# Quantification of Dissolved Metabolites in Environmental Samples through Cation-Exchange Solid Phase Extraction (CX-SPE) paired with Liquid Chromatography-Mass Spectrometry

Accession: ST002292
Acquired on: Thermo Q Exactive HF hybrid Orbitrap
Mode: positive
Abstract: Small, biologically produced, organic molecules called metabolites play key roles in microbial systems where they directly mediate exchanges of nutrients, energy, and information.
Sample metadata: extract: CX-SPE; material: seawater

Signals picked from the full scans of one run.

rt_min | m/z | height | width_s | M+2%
14.62 | 368.036 | 2.3e4 | 14 | -
14.63 | 346.054 | 4.0e4 | 15 | -
14.63 | 310.877 | 3.9e4 | 19 | -
14.63 | 338.872 | 2.2e4 | 16 | -
14.63 | 388.875 | 1.7e4 | 8 | -
14.63 | 108.045 | 1.6e4 | 23 | -
14.63 | 360.867 | 1.6e4 | 19 | -
14.63 | 487.985 | 1.5e4 | 13 | -
14.63 | 214.907 | 1.4e4 | 15 | -
14.65 | 298.880 | 5.9e4 | 13 | -
14.65 | 254.916 | 1.4e4 | 11 | -
14.65 | 156.102 | 1.4e4 | 7 | -
14.65 | 108.081 | 1.4e4 | 14 | -
14.66 | 222.879 | 2.0e4 | 20 | -
14.70 | 495.958 | 3.2e4 | 12 | -
14.70 | 86.097 | 1.5e4 | 39 | -
14.70 | 137.071 | 1.3e4 | 21 | -
14.71 | 418.829 | 2.0e4 | 12 | -
14.71 | 308.848 | 1.4e4 | 8 | -
14.73 | 180.894 | 7.9e4 | 17 | -
14.73 | 270.885 | 6.5e4 | 19 | -
14.73 | 376.008 | 4.1e4 | 17 | -
14.73 | 346.844 | 3.9e4 | 7 | -
14.73 | 396.847 | 2.2e4 | 14 | -
14.73 | 362.847 | 2.0e4 | 7 | -
14.73 | 412.816 | 1.8e4 | 8 | -
14.73 | 205.947 | 1.5e4 | 14 | -
14.73 | 516.796 | 1.4e4 | 7 | -
14.73 | 286.859 | 1.4e4 | 22 | -
14.73 | 615.906 | 1.3e4 | 6 | -
14.75 | 300.844 | 4.2e4 | 11 | -
14.75 | 220.887 | 3.8e4 | 13 | -
14.75 | 313.143 | 2.5e4 | 319 | -
14.75 | 322.826 | 2.4e4 | 11 | -
14.75 | 448.783 | 1.9e4 | 4 | -
14.75 | 286.866 | 1.8e4 | 13 | -
14.75 | 420.877 | 1.5e4 | 11 | -
14.75 | 325.896 | 1.4e4 | 13 | -
14.75 | 498.854 | 1.3e4 | 9 | -
14.76 | 426.801 | 3.0e4 | 11 | -
14.76 | 342.900 | 1.4e4 | 13 | -
14.78 | 184.949 | 4.9e4 | 9 | -
14.78 | 644.717 | 2.5e4 | 5 | -
14.78 | 722.509 | 1.3e4 | 53 | -
14.79 | 105.045 | 5.7e4 | 16 | -
14.79 | 524.769 | 5.4e4 | 8 | -
14.79 | 207.109 | 5.1e4 | 7 | -
14.79 | 742.686 | 2.9e4 | 5 | -
14.79 | 420.793 | 2.6e4 | 8 | -
14.79 | 713.874 | 2.4e4 | 8 | -
14.79 | 591.403 | 1.9e4 | 24 | -
14.79 | 393.291 | 1.8e4 | 103 | -
14.79 | 370.001 | 1.7e4 | 18 | -
14.81 | 323.056 | 6.5e4 | 341 | -
14.81 | 398.811 | 6.3e4 | 19 | -
14.81 | 622.736 | 5.5e4 | 19 | -
14.81 | 384.832 | 4.2e4 | 20 | -
14.81 | 319.107 | 2.6e4 | 11 | -
14.81 | 304.898 | 2.5e4 | 8 | -
14.81 | 504.782 | 2.3e4 | 19 | -
14.81 | 452.322 | 1.6e4 | 236 | -
14.81 | 272.152 | 1.5e4 | 11 | -
14.81 | 424.848 | 1.5e4 | 5 | -
14.81 | 624.732 | 1.5e4 | 5 | -
14.81 | 400.808 | 1.3e4 | 16 | -
14.81 | 298.176 | 1.3e4 | 17 | -
14.83 | 292.014 | 3.1e4 | 25 | -
14.83 | 189.020 | 2.6e4 | 71 | -
14.83 | 455.859 | 2.1e4 | 16 | -
14.83 | 312.041 | 1.9e4 | 26 | -
14.83 | 464.993 | 1.8e4 | 194 | -
14.83 | 475.972 | 1.7e4 | 10 | -
14.83 | 229.199 | 1.6e4 | 105 | -
14.83 | 447.347 | 1.4e4 | 6 | -
14.83 | 222.912 | 1.4e4 | 15 | -
14.83 | 212.164 | 1.3e4 | 4 | -
14.84 | 223.977 | 3.8e4 | 37 | -
14.84 | 251.985 | 1.4e4 | 19 | -
14.86 | 290.072 | 6.4e4 | 11 | -
14.86 | 487.921 | 6.0e4 | 13 | -
14.86 | 216.078 | 3.0e4 | 11 | -
14.86 | 230.995 | 1.7e4 | 9 | -
14.86 | 241.003 | 1.6e4 | 11 | -
14.86 | 120.957 | 1.6e4 | 11 | -
14.86 | 533.350 | 1.4e4 | 17 | -
14.86 | 293.098 | 1.4e4 | 11 | -
14.86 | 214.180 | 1.3e4 | 22 | -
14.86 | 180.102 | 1.3e4 | 75 | -
14.86 | 198.185 | 1.3e4 | 59 | -
14.87 | 248.022 | 6.0e4 | 11 | -
14.87 | 602.914 | 5.1e4 | 11 | -
14.87 | 482.965 | 4.5e4 | 11 | -
14.87 | 597.959 | 3.5e4 | 10 | -
14.87 | 218.975 | 1.9e4 | 15 | -
14.87 | 712.952 | 1.8e4 | 8 | -
14.87 | 228.123 | 1.7e4 | 42 | -
14.89 | 235.950 | 4.7e4 | 15 | -
14.89 | 717.908 | 2.6e4 | 11 | -
14.89 | 260.001 | 2.4e4 | 18 | -
14.89 | 724.860 | 1.6e4 | 5 | -
14.89 | 593.003 | 1.5e4 | 6 | -
14.89 | 148.097 | 1.5e4 | 32 | -
14.89 | 89.060 | 1.5e4 | 42 | -
14.89 | 478.009 | 1.5e4 | 7 | -
14.91 | 372.926 | 6.4e4 | 15 | -
14.91 | 367.971 | 4.9e4 | 11 | -
14.91 | 179.010 | 2.9e4 | 14 | -
14.91 | 442.274 | 2.5e4 | 24 | -
14.91 | 139.979 | 1.6e4 | 10 | -
14.91 | 217.084 | 1.6e4 | 8 | -
14.91 | 183.102 | 1.5e4 | 36 | -
14.91 | 188.128 | 1.4e4 | 23 | -
14.92 | 213.094 | 4.0e4 | 14 | -
14.92 | 263.887 | 1.7e4 | 17 | -
14.92 | 489.917 | 1.6e4 | 7 | -
14.92 | 384.221 | 1.6e4 | 70 | -
14.92 | 190.108 | 1.4e4 | 88 | -
14.92 | 473.958 | 1.4e4 | 12 | -
14.94 | 377.882 | 7.3e4 | 17 | -
14.94 | 296.045 | 4.6e4 | 21 | -
14.94 | 251.991 | 4.1e4 | 21 | -
14.94 | 239.149 | 1.4e4 | 265 | -
14.94 | 369.101 | 1.4e4 | 13 | -
14.94 | 236.890 | 1.4e4 | 14 | -
14.95 | 194.085 | 8.1e4 | 21 | -
14.95 | 612.825 | 5.3e4 | 16 | -
14.95 | 607.870 | 5.2e4 | 13 | -
14.95 | 727.819 | 3.3e4 | 13 | -
14.95 | 722.863 | 3.1e4 | 13 | -
14.95 | 349.117 | 2.9e4 | 9 | -
14.95 | 264.892 | 1.9e4 | 19 | -
14.95 | 98.985 | 1.8e4 | 86 | -
14.95 | 355.934 | 1.8e4 | 43 | -
14.95 | 352.259 | 1.7e4 | 120 | -
14.95 | 450.904 | 1.6e4 | 12 | -
14.95 | 257.128 | 1.6e4 | 16 | -
14.95 | 335.909 | 1.5e4 | 14 | -
14.97 | 492.876 | 6.1e4 | 16 | -
14.97 | 158.912 | 5.9e4 | 26 | -
14.97 | 732.774 | 3.0e4 | 16 | -
14.97 | 217.107 | 1.6e4 | 231 | -
14.97 | 115.095 | 1.6e4 | 293 | -
14.97 | 360.855 | 1.4e4 | 13 | -
14.97 | 575.808 | 1.4e4 | 14 | -
14.97 | 729.815 | 1.3e4 | 9 | -
14.99 | 497.831 | 5.8e4 | 18 | -
14.99 | 252.138 | 4.9e4 | 19 | -
14.99 | 144.934 | 3.8e4 | 35 | -
14.99 | 195.088 | 2.4e4 | 20 | -
14.99 | 397.398 | 1.9e4 | 29 | -
14.99 | 475.972 | 1.7e4 | 8 | -
14.99 | 700.712 | 1.4e4 | 6 | -
14.99 | 141.102 | 1.4e4 | 12 | -
14.99 | 432.238 | 1.4e4 | 44 | -
14.99 | 638.709 | 1.4e4 | 11 | -
15.00 | 460.814 | 5.6e4 | 21 | -
15.00 | 105.045 | 5.0e4 | 5 | -
15.00 | 617.781 | 4.6e4 | 18 | -
15.00 | 518.761 | 3.2e4 | 19 | -
15.00 | 737.729 | 2.6e4 | 17 | -
15.00 | 261.942 | 1.5e4 | 15 | -
15.00 | 134.071 | 1.4e4 | 41 | -
15.00 | 397.974 | 1.4e4 | 26 | -
15.00 | 153.066 | 1.3e4 | 13 | -
15.02 | 340.865 | 8.5e4 | 25 | -
15.02 | 580.763 | 2.8e4 | 19 | -
15.02 | 451.993 | 2.1e4 | 22 | -
15.02 | 103.956 | 1.8e4 | 165 | -
15.02 | 198.149 | 1.6e4 | 193 | -
15.02 | 489.950 | 1.5e4 | 12 | -
15.02 | 764.666 | 1.4e4 | 6 | -
15.04 | 264.884 | 8.0e4 | 24 | -
15.04 | 524.769 | 6.6e4 | 8 | -
15.04 | 593.925 | 6.0e4 | 12 | -
15.04 | 426.801 | 4.2e4 | 13 | -
15.04 | 644.717 | 2.5e4 | 8 | -
15.04 | 286.866 | 2.2e4 | 12 | -
15.04 | 313.996 | 2.1e4 | 18 | -
15.04 | 420.793 | 1.8e4 | 15 | -
15.04 | 532.440 | 1.7e4 | 12 | -
15.04 | 624.732 | 1.7e4 | 6 | -
15.04 | 152.071 | 1.3e4 | 14 | -
15.05 | 300.844 | 4.1e4 | 15 | -
15.05 | 546.751 | 2.2e4 | 5 | -
15.05 | 448.783 | 1.9e4 | 11 | -
15.05 | 482.797 | 1.4e4 | 8 | -
15.07 | 615.907 | 1.6e4 | 9 | -
15.07 | 304.175 | 1.6e4 | 273 | -
15.07 | 362.847 | 1.4e4 | 16 | -
15.07 | 191.018 | 1.3e4 | 31 | -
15.10 | 206.909 | 1.5e4 | 37 | -
15.10 | 325.897 | 1.4e4 | 10 | -
15.12 | 442.859 | 2.4e4 | 71 | -
15.12 | 205.947 | 1.7e4 | 63 | -
15.13 | 180.894 | 8.5e4 | 52 | -
15.13 | 222.879 | 3.3e4 | 53 | -
15.13 | 322.826 | 2.7e4 | 23 | -
15.13 | 495.958 | 2.2e4 | 16 | -
15.15 | 420.877 | 2.3e4 | 38 | -
15.17 | 105.045 | 4.9e4 | 49 | -
